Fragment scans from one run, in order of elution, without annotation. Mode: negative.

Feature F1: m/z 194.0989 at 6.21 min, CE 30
msms:
  79.956: 1.00
  80.964: 0.07
  106.980: 0.19

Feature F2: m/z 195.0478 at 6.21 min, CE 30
msms:
  79.956: 0.08
  80.956: 0.01
  106.980: 0.01
  195.052: 1.00

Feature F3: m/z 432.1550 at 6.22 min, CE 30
msms:
  194.049: 1.00

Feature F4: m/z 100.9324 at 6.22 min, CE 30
msms:
  73.028: 0.05
  81.096: 0.03
  100.932: 1.00

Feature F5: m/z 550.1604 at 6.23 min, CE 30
msms:
  194.049: 1.00

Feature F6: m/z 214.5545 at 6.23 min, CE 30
msms:
  214.070: 0.79
  215.010: 1.00

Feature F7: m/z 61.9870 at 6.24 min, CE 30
msms:
  61.987: 1.00

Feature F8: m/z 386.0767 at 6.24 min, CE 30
msms:
  194.049: 1.00

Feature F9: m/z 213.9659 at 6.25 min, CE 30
msms:
  62.088: 1.00
  81.953: 0.86
  181.088: 0.85

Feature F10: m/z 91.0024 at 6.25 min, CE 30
msms:
  55.272: 1.00
  63.357: 1.00

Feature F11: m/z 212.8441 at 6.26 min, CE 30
msms:
  53.987: 0.29
  63.961: 0.31
  64.969: 0.54
  136.043: 0.34
  149.116: 1.00
  186.099: 0.26

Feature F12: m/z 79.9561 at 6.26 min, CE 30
msms:
  50.648: 0.03
  51.053: 0.02
  55.708: 0.03
  57.409: 0.03
  79.956: 1.00

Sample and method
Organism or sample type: Arabidopsis thaliana
Acquired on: Thermo Q Exactive HF hybrid Orbitrap
Preparation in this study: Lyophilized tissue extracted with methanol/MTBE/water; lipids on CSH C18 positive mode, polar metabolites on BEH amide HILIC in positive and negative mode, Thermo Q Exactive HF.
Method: HILIC amide, negative mode
Material: plant tissue
Data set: Arabidopsis Nit1 knockout metabolomics
